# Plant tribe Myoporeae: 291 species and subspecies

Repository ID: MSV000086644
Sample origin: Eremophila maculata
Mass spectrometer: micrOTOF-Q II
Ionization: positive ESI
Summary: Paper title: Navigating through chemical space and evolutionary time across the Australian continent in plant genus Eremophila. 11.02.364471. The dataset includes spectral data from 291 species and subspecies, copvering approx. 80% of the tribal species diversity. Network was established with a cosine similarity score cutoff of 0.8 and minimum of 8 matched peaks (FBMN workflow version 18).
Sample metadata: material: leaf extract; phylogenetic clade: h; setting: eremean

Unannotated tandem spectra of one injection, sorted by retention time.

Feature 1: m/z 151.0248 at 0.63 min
Peak m/z	Intensity
129.019	0.064
128.018	0.251
112.006	0.048
111.012	0.061
110.008	0.401
105.000	0.044
96.989	0.095
88.995	0.052
86.993	0.241
83.013	0.047
82.013	0.202
70.978	0.089
69.982	0.118
68.981	1.000
67.019	0.052
66.019	0.286

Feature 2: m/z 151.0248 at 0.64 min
Peak m/z	Intensity
129.021	0.058
128.020	0.279
112.004	0.046
111.013	0.091
110.009	0.429
96.989	0.119
86.992	0.305
82.013	0.250
70.983	0.049
69.984	0.138
68.982	1.000
66.018	0.362

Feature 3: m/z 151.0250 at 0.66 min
Peak m/z	Intensity
129.022	0.044
128.019	0.300
112.007	0.065
111.009	0.085
110.008	0.561
100.024	0.060
96.987	0.107
86.992	0.288
83.013	0.055
82.014	0.297
70.979	0.115
69.983	0.112
68.982	1.000
66.019	0.349

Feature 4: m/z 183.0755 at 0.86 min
Peak m/z	Intensity
147.047	0.075
137.100	0.050
119.045	0.054
112.056	0.044
111.049	0.061
99.045	0.152
96.095	0.044
95.072	0.067
95.049	0.078
91.058	0.085
87.044	0.112
85.029	0.316
83.048	0.373
81.034	0.086
73.028	0.087
69.032	1.000
65.036	0.059
61.028	0.078

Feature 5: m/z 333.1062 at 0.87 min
Peak m/z	Intensity
315.111	0.094
273.095	0.268
272.157	0.133
271.111	1.000
204.082	0.125
171.061	0.307
137.060	0.112
86.105	0.131

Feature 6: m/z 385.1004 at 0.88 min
Peak m/z	Intensity
252.076	0.042
223.104	0.141
206.075	0.067
205.069	1.000
203.061	0.049
96.043	0.046

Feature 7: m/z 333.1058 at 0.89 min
Peak m/z	Intensity
315.113	0.083
287.156	0.084
273.089	0.247
272.147	0.118
272.113	0.152
271.117	1.000
251.070	0.074
203.057	0.117
171.063	0.273
156.008	0.086
139.110	0.104
137.059	0.078
132.102	0.081
85.026	0.109
65.044	0.081

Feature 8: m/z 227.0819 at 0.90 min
Peak m/z	Intensity
207.190	0.046
177.061	0.074
169.016	0.046
161.061	0.062
150.060	0.083
149.059	0.503
142.083	0.088
134.035	0.044
131.052	0.072
125.025	0.074
122.068	0.136
121.065	1.000
108.085	0.082
107.079	0.049
107.047	0.125
105.073	0.043
103.054	0.135
97.026	0.090
95.058	0.088
93.069	0.357
92.058	0.067
91.053	0.319
81.070	0.134
81.033	0.055
79.054	0.078
77.038	0.183
71.025	0.043
70.067	0.056

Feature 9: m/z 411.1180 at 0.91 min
Peak m/z	Intensity
379.094	0.243
353.120	0.381
251.142	0.790
249.126	1.000
217.071	0.514
203.057	0.676
159.046	0.215

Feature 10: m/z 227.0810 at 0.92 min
Peak m/z	Intensity
177.058	0.097
159.042	0.043
150.063	0.066
149.062	0.321
133.063	0.052
131.049	0.109
125.059	0.061
122.068	0.107
121.064	1.000
119.052	0.065
109.063	0.040
107.051	0.054
105.075	0.053
103.054	0.199
97.026	0.067
93.071	0.349
91.053	0.151
84.045	0.045
81.070	0.142
81.033	0.050
79.052	0.099
77.038	0.216
71.011	0.050
70.064	0.056

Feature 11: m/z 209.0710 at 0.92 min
Peak m/z	Intensity
177.054	0.060
176.065	0.065
150.063	0.103
149.060	0.396
147.036	0.060
137.119	0.067
135.081	0.070
133.066	0.055
131.052	0.083
122.068	0.132
121.065	1.000
120.056	0.081
107.047	0.084
105.070	0.135
105.043	0.077
103.052	0.293
95.051	0.100
94.071	0.048
93.070	0.384
91.054	0.365
83.048	0.052
81.070	0.113
81.035	0.045
80.057	0.066
79.057	0.134
78.039	0.071
77.038	0.375
71.013	0.055

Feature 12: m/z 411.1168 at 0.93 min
Peak m/z	Intensity
353.116	0.256
251.136	0.309
250.127	0.189
250.081	0.147
249.197	0.125
249.122	1.000
249.076	0.216
231.068	0.149
219.081	0.120
217.065	0.479
203.118	0.111
203.052	0.436
185.072	0.165
185.039	0.118
127.039	0.165
116.073	0.180
95.086	0.147

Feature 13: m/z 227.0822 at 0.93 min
Peak m/z	Intensity
177.057	0.047
159.046	0.052
149.060	0.419
132.054	0.052
131.052	0.050
122.069	0.075
121.065	1.000
107.050	0.092
105.072	0.073
105.043	0.042
103.054	0.157
93.071	0.358
91.054	0.196
81.070	0.165
79.054	0.081
77.039	0.088

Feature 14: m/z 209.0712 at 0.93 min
Peak m/z	Intensity
161.059	0.041
150.060	0.062
149.060	0.467
135.082	0.086
133.063	0.047
131.048	0.164
122.068	0.143
121.065	1.000
117.069	0.042
105.065	0.076
104.058	0.056
103.055	0.265
94.073	0.040
93.070	0.472
92.059	0.047
91.054	0.469
81.070	0.224
81.033	0.100
79.053	0.182
78.040	0.045
77.039	0.385

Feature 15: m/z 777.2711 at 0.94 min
Peak m/z	Intensity
228.096	0.123
227.092	1.000
210.085	0.065
209.081	0.688
181.087	0.054
177.054	0.054
149.060	0.055

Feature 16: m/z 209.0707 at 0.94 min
Peak m/z	Intensity
149.061	0.287
135.079	0.043
133.066	0.046
131.046	0.174
122.069	0.063
121.064	1.000
107.053	0.081
105.071	0.085
105.045	0.068
104.057	0.042
103.054	0.204
94.073	0.044
93.069	0.345
91.054	0.324
81.071	0.137
81.034	0.041
79.056	0.116
78.042	0.042
77.038	0.193

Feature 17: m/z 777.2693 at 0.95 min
Peak m/z	Intensity
228.093	0.119
227.092	1.000
210.083	0.072
209.081	0.729
181.088	0.045
177.055	0.055

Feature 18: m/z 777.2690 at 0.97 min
Peak m/z	Intensity
228.095	0.117
227.092	1.000
210.086	0.073
209.081	0.718
177.054	0.059
149.061	0.055

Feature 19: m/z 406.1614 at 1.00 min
Peak m/z	Intensity
312.669	0.060
229.112	0.059
227.149	0.102
227.107	0.076
210.086	0.074
209.083	0.529
191.071	0.193
181.085	0.143
179.070	0.161
178.063	0.047
177.056	0.368
161.059	0.049
159.038	0.049
149.059	1.000
121.064	0.109
81.071	0.054

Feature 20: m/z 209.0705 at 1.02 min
Peak m/z	Intensity
179.068	0.041
177.054	0.061
161.061	0.044
149.060	0.325
135.082	0.071
133.063	0.049
131.049	0.161
122.074	0.047
121.065	1.000
107.050	0.071
105.068	0.074
105.041	0.057
103.053	0.342
95.047	0.048
93.069	0.335
91.056	0.286
81.069	0.060
79.053	0.150
77.040	0.219
71.009	0.060

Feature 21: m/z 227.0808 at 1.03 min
Peak m/z	Intensity
177.053	0.074
159.044	0.059
150.064	0.078
149.061	0.480
133.063	0.044
131.048	0.100
122.066	0.067
121.065	1.000
119.049	0.053
111.041	0.071
105.069	0.054
103.054	0.121
93.070	0.378
91.055	0.243
81.069	0.131
81.032	0.061
79.055	0.065
77.039	0.134

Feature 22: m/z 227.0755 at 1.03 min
Peak m/z	Intensity
177.052	0.045
161.058	0.057
159.042	0.048
149.059	0.529
133.065	0.056
131.049	0.152
122.066	0.087
121.065	1.000
111.045	0.041
105.074	0.044
105.044	0.047
104.059	0.056
103.054	0.214
93.070	0.333
91.053	0.277
81.070	0.094
81.032	0.074
79.054	0.072
77.038	0.167

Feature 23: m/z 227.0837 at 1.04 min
Peak m/z	Intensity
177.056	0.046
149.059	0.458
133.061	0.043
131.051	0.108
122.072	0.057
121.065	1.000
107.048	0.047
105.074	0.061
103.054	0.128
93.070	0.245
91.053	0.205
81.068	0.180
81.033	0.040
79.055	0.054
77.039	0.201

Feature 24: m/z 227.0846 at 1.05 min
Peak m/z	Intensity
177.047	0.046
159.045	0.073
150.063	0.079
149.062	0.369
131.050	0.129
122.067	0.087
121.065	1.000
111.044	0.054
109.067	0.045
107.052	0.062
105.069	0.101
103.055	0.178
93.070	0.222
91.054	0.160
81.070	0.122
81.036	0.052
79.055	0.085
77.038	0.222

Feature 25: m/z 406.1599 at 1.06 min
Peak m/z	Intensity
316.048	0.055
229.107	0.121
228.097	0.065
227.156	0.056
227.088	0.185
215.017	0.073
210.087	0.147
209.148	0.056
209.082	0.912
191.069	0.264
181.089	0.236
179.074	0.141
178.063	0.099
177.055	0.880
163.097	0.067
161.076	0.057
159.038	0.081
150.062	0.217
149.061	1.000
133.067	0.076
127.063	0.057
121.065	0.140
107.051	0.057
85.026	0.063
79.055	0.057

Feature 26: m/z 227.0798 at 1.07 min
Peak m/z	Intensity
191.071	0.040
159.044	0.075
150.058	0.045
149.060	0.438
135.084	0.052
131.051	0.092
122.067	0.132
121.065	1.000
111.042	0.052
107.047	0.077
105.068	0.097
103.054	0.194
93.071	0.304
91.054	0.207
81.070	0.133
81.031	0.060
79.052	0.088
77.039	0.172

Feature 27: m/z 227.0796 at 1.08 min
Peak m/z	Intensity
191.066	0.041
149.060	0.286
143.017	0.043
135.079	0.045
133.065	0.097
131.047	0.102
122.068	0.078
121.065	1.000
105.070	0.072
103.055	0.167
93.070	0.335
91.054	0.247
81.069	0.128
81.035	0.066
79.052	0.099
77.039	0.163

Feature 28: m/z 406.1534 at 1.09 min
Peak m/z	Intensity
248.921	0.049
229.141	0.074
229.106	0.145
227.090	0.140
210.079	0.079
209.081	1.000
193.082	0.046
191.070	0.288
181.089	0.178
179.069	0.222
178.056	0.087
177.053	0.706
161.058	0.074
159.067	0.090
159.040	0.068
151.070	0.044
150.060	0.139
149.061	0.761
121.064	0.180
105.066	0.043
103.050	0.048
85.029	0.061

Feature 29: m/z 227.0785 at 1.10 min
Peak m/z	Intensity
179.069	0.041
177.053	0.048
161.060	0.046
159.050	0.062
149.060	0.451
133.061	0.055
131.047	0.154
122.068	0.117
121.064	1.000
111.046	0.069
109.066	0.072
107.051	0.056
105.070	0.060
105.045	0.054
103.057	0.128
93.071	0.375
91.055	0.254
81.069	0.141
79.055	0.068
77.038	0.271

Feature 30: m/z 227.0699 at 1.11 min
Peak m/z	Intensity
177.053	0.067
159.044	0.073
149.059	0.402
133.070	0.064
131.049	0.079
122.067	0.059
121.066	1.000
119.047	0.048
111.048	0.061
107.047	0.070
105.068	0.077
103.054	0.157
93.070	0.230
91.053	0.198
81.070	0.168
81.032	0.100
79.054	0.053
77.040	0.157

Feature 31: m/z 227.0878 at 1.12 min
Peak m/z	Intensity
191.076	0.050
177.056	0.062
161.061	0.041
159.048	0.080
150.063	0.045
149.060	0.418
135.082	0.040
133.062	0.051
131.051	0.119
122.076	0.044
121.065	1.000
111.042	0.061
105.069	0.078
103.054	0.151
93.070	0.396
91.054	0.175
81.069	0.168
81.034	0.046
79.054	0.110
77.038	0.131

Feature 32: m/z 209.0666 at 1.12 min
Peak m/z	Intensity
177.054	0.068
161.063	0.053
159.039	0.040
150.060	0.043
149.060	0.258
146.035	0.044
135.087	0.060
131.051	0.084
122.067	0.072
121.064	1.000
120.062	0.046
109.066	0.075
107.057	0.058
105.069	0.088
103.055	0.081
95.047	0.055
94.074	0.072
93.071	0.240
92.058	0.086
91.055	0.344
81.070	0.168
81.034	0.078
79.052	0.137
77.038	0.215
71.014	0.041
65.038	0.063

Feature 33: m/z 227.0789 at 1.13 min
Peak m/z	Intensity
161.058	0.048
159.045	0.113
150.062	0.048
149.061	0.488
137.060	0.041
133.063	0.067
131.055	0.058
122.070	0.073
121.064	1.000
119.049	0.044
111.042	0.043
109.065	0.049
107.048	0.053
105.070	0.114
103.056	0.117
93.070	0.323
91.054	0.231
81.068	0.150
81.032	0.066
79.053	0.109
77.037	0.145
71.011	0.066

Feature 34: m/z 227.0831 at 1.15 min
Peak m/z	Intensity
177.061	0.084
161.052	0.045
159.048	0.069
150.061	0.051
149.061	0.421
143.019	0.040
133.066	0.058
131.048	0.116
122.070	0.100
121.063	1.000
111.047	0.045
109.065	0.065
107.048	0.051
105.070	0.073
103.056	0.118
94.073	0.056
93.070	0.223
91.054	0.239
82.997	0.042
81.070	0.110
81.033	0.049
79.052	0.142
77.038	0.156

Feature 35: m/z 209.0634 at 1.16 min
Peak m/z	Intensity
179.072	0.052
177.055	0.061
159.038	0.070
150.064	0.047
149.061	0.453
133.063	0.101
131.049	0.098
122.070	0.114
121.065	1.000
120.057	0.086
111.055	0.045
107.089	0.048
107.052	0.098
105.043	0.064
103.054	0.324
93.071	0.471
92.055	0.049
91.055	0.327
81.070	0.184
79.058	0.067
77.040	0.336
65.038	0.047

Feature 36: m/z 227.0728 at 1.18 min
Peak m/z	Intensity
159.043	0.059
149.060	0.528
143.020	0.055
137.058	0.040
133.065	0.056
132.057	0.042
131.052	0.188
122.070	0.103
121.065	1.000
111.043	0.092
109.067	0.041
107.049	0.096
105.070	0.108
103.071	0.101
103.054	0.108
94.069	0.040
93.096	0.042
93.069	0.337
91.052	0.279
81.069	0.202
81.033	0.064
79.055	0.075
77.038	0.134

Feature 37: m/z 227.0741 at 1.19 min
Peak m/z	Intensity
177.053	0.073
161.062	0.049
159.044	0.067
150.066	0.042
149.059	0.477
145.019	0.047
135.077	0.055
132.054	0.047
131.048	0.130
122.068	0.108
121.065	1.000
111.042	0.089
109.063	0.042
107.049	0.051
105.069	0.061
103.055	0.118
93.068	0.304
91.054	0.265
81.070	0.126
79.056	0.091
77.038	0.146

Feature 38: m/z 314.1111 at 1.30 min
Peak m/z	Intensity
266.120	0.052
152.068	0.092
135.065	0.118
134.061	1.000
107.068	0.061
106.065	0.571
85.027	0.066
79.060	0.056

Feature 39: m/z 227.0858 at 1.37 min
Peak m/z	Intensity
191.063	0.047
179.077	0.062
177.053	0.053
161.065	0.053
159.052	0.089
149.061	0.335
137.055	0.065
133.061	0.089
131.051	0.081
122.069	0.079
121.063	1.000
119.045	0.056
111.045	0.111
107.050	0.069
105.070	0.177
103.054	0.120
95.050	0.053
93.069	0.267
91.055	0.155
81.069	0.231
79.054	0.191
77.038	0.153

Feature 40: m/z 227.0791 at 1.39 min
Peak m/z	Intensity
179.077	0.044
177.044	0.053
161.059	0.074
159.042	0.080
149.059	0.340
147.091	0.042
147.047	0.040
143.014	0.074
135.082	0.053
133.063	0.103
132.055	0.041
131.050	0.042
122.068	0.065
121.063	1.000
113.971	0.053
111.047	0.051
109.063	0.092
107.050	0.099
105.070	0.110
103.052	0.243
93.070	0.292
91.054	0.244
83.052	0.051
81.069	0.317
77.038	0.222

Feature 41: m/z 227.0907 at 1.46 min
Peak m/z	Intensity
177.052	0.074
161.057	0.087
159.042	0.089
151.072	0.068
149.059	0.435
135.081	0.061
133.066	0.057
131.048	0.074
122.067	0.122
121.065	1.000
119.050	0.075
111.043	0.146
109.064	0.059
107.051	0.087
105.070	0.138
103.052	0.192
93.072	0.306
91.054	0.179
81.072	0.298
81.032	0.075
79.054	0.103
77.038	0.208
71.029	0.043

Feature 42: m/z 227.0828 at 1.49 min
Peak m/z	Intensity
179.124	0.046
177.052	0.098
159.063	0.052
149.063	0.434
145.940	0.058
143.018	0.058
135.081	0.068
133.069	0.100
131.060	0.072
123.073	0.046
122.071	0.092
121.065	1.000
119.048	0.066
111.044	0.115
109.060	0.087
107.050	0.065
105.100	0.065
105.070	0.173
103.054	0.257
94.070	0.084
93.069	0.534
92.068	0.047
91.055	0.366
81.069	0.310
81.031	0.085
79.057	0.154
77.038	0.143
71.012	0.088

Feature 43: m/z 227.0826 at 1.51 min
Peak m/z	Intensity
163.097	0.049
161.057	0.067
149.061	0.413
147.102	0.046
143.023	0.043
133.064	0.093
131.052	0.082
122.068	0.142
121.065	1.000
119.048	0.075
111.077	0.042
111.044	0.091
109.064	0.085
107.047	0.046
105.071	0.165
103.052	0.176
93.069	0.481
92.062	0.053
91.055	0.244
81.069	0.225
79.056	0.125
77.038	0.219

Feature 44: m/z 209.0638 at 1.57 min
Peak m/z	Intensity
179.090	0.071
161.058	0.054
159.040	0.078
149.059	0.409
148.051	0.057
135.078	0.094
133.064	0.068
131.049	0.087
122.069	0.095
121.065	1.000
105.070	0.130
103.057	0.096
93.070	0.417
91.056	0.225
81.069	0.291
79.053	0.175
77.039	0.407

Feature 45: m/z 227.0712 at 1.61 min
Peak m/z	Intensity
179.070	0.048
177.055	0.075
159.047	0.055
149.060	0.467
135.077	0.090
133.063	0.105
131.050	0.096
122.066	0.089
121.065	1.000
119.056	0.083
115.055	0.048
114.940	0.051
111.046	0.078
109.061	0.042
107.051	0.059
105.065	0.089
103.055	0.176
97.031	0.089
95.048	0.053
94.074	0.044
93.069	0.353
91.054	0.278
81.072	0.189
81.032	0.084
79.055	0.139
77.038	0.092
71.010	0.051

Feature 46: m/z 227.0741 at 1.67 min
Peak m/z	Intensity
177.055	0.049
159.041	0.140
153.055	0.065
150.061	0.084
149.060	0.406
147.040	0.051
135.083	0.054
133.087	0.049
133.061	0.097
131.049	0.117
128.065	0.056
122.065	0.093
121.065	1.000
119.052	0.097
111.044	0.092
107.049	0.105
105.070	0.126
104.053	0.061
103.054	0.260
97.066	0.046
95.047	0.051
93.069	0.447
91.054	0.279
81.069	0.199
81.035	0.121
79.054	0.140
77.037	0.282
67.057	0.045

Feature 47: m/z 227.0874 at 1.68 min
Peak m/z	Intensity
177.061	0.049
161.060	0.067
159.048	0.121
151.100	0.051
151.049	0.052
150.066	0.049
149.123	0.050
149.059	0.489
137.067	0.052
135.045	0.046
133.070	0.084
131.047	0.094
122.066	0.080
121.065	1.000
120.066	0.049
107.050	0.124
105.070	0.059
105.052	0.059
103.052	0.086
97.034	0.045
95.046	0.044
94.073	0.071
93.071	0.339
91.054	0.253
83.015	0.044
81.073	0.111
79.054	0.083
77.040	0.174

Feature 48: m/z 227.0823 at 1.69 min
Peak m/z	Intensity
191.067	0.042
177.060	0.056
159.041	0.066
150.062	0.087
149.058	0.335
137.063	0.055
131.050	0.103
123.075	0.041
122.068	0.074
121.065	1.000
111.039	0.051
107.049	0.109
105.071	0.085
104.066	0.046
103.054	0.141
97.027	0.056
95.047	0.041
93.070	0.385
91.054	0.357
81.070	0.207
81.034	0.142
79.054	0.115
77.038	0.077

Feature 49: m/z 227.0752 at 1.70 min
Peak m/z	Intensity
177.053	0.059
175.126	0.050
159.043	0.075
151.081	0.054
150.065	0.075
149.059	0.459
133.064	0.125
131.048	0.158
125.061	0.099
121.066	1.000
111.050	0.138
109.072	0.073
105.072	0.090
103.053	0.352
93.071	0.405
92.058	0.053
91.053	0.244
83.048	0.065
81.101	0.074
81.070	0.296
81.032	0.104
79.057	0.093
77.037	0.223
71.011	0.065

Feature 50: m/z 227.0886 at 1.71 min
Peak m/z	Intensity
177.062	0.072
159.044	0.068
150.061	0.091
149.060	0.549
140.065	0.045
137.055	0.042
135.046	0.058
133.063	0.096
131.047	0.154
122.065	0.078
121.064	1.000
109.061	0.052
107.050	0.102
105.072	0.090
104.060	0.046
103.055	0.247
97.027	0.096
95.049	0.055
93.069	0.240
91.054	0.170
81.070	0.202
79.057	0.059
78.043	0.051
77.039	0.103
71.013	0.060
67.054	0.046

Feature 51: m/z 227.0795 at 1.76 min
Peak m/z	Intensity
177.049	0.060
159.042	0.125
150.067	0.048
149.058	0.416
145.924	0.046
135.080	0.055
133.069	0.072
131.049	0.103
122.067	0.116
121.065	1.000
111.042	0.056
109.066	0.043
107.049	0.081
105.072	0.130
105.042	0.040
103.055	0.186
99.005	0.041
97.027	0.070
95.054	0.086
94.078	0.091
93.069	0.372
91.055	0.366
81.072	0.177
79.077	0.056
79.056	0.057
77.039	0.145
71.057	0.045
